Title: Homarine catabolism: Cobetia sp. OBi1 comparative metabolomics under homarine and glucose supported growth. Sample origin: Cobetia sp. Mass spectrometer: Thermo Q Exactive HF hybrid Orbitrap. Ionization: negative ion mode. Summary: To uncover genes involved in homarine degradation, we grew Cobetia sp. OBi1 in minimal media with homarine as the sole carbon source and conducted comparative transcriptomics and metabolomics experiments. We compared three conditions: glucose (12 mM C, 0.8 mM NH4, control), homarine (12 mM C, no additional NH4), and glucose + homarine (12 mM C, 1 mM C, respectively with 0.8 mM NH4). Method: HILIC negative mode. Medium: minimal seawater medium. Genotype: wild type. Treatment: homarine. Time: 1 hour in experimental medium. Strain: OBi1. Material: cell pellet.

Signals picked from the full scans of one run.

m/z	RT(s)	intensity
179.087	274	3.3e6
271.075	275	7.0e5
180.094	275	5.2e5
139.031	277	7.8e6
106.040	279	7.7e6
61.987	279	4.1e6
107.035	279	1.4e6
132.056	279	6.2e5
145.051	279	5.0e5
120.056	279	4.4e5
130.040	279	3.5e5
109.040	280	7.8e5
91.029	280	6.1e5
65.013	280	4.5e5
82.040	280	4.3e5
92.024	280	3.7e5
394.002	281	9.1e5
398.987	281	5.0e5
61.001	281	4.3e5
134.046	282	1.7e7
140.035	282	4.4e5
135.043	282	3.3e5
443.643	286	3.4e5
248.973	287	9.3e6
261.959	288	5.9e5
218.103	291	3.3e5
106.040	296	6.9e6
83.024	296	1.1e6
65.013	296	1.1e6
109.040	296	9.1e5
107.035	296	8.6e5
91.029	296	7.5e5
82.040	296	7.5e5
92.024	296	6.9e5
145.051	296	4.2e5
132.056	296	4.2e5
76.987	296	3.8e5
120.056	296	3.6e5
68.013	296	3.4e5
66.008	296	3.2e5
61.987	299	2.1e6
104.042	300	9.2e5
96.976	300	6.7e5
61.987	302	2.1e6
103.039	303	2.1e7
122.024	303	4.3e6
172.957	303	1.1e6
114.935	303	4.8e5
106.040	305	6.2e6
107.035	305	9.0e5
91.029	305	6.1e5
65.013	305	5.5e5
132.056	305	4.8e5
92.024	305	4.4e5
145.051	305	3.4e5
120.056	305	3.3e5
65.013	310	4.4e5
61.987	312	2.1e6
61.987	315	2.1e6
112.998	315	3.3e5
160.061	316	1.4e6
93.033	316	3.5e5
106.040	327	4.4e6
132.056	327	3.9e5
111.019	331	4.7e5
114.935	334	6.0e5
61.987	336	1.7e6
110.060	336	8.2e5
92.049	338	1.3e6
114.935	338	5.7e5
170.084	339	3.8e5
136.039	340	2.4e7
229.098	340	1.7e6
61.987	340	1.6e6
110.060	340	9.3e5
198.040	340	7.0e5
177.066	340	5.3e5
139.058	341	3.5e5
61.987	343	1.5e6
114.935	346	6.6e5
96.959	346	4.1e5
106.040	348	4.9e6
65.013	348	4.7e5
145.051	348	3.7e5
61.987	351	1.9e6
80.964	351	1.5e6
114.935	351	6.5e5
93.033	351	3.9e5
210.059	351	3.6e5
116.933	352	3.1e5
111.019	353	3.7e6
61.001	353	3.6e5
114.935	354	5.9e5
243.062	357	3.8e6
96.959	359	3.8e5
61.987	361	1.9e6
114.935	363	5.4e5
96.959	363	3.6e5
306.058	366	5.7e5
96.959	368	4.1e5
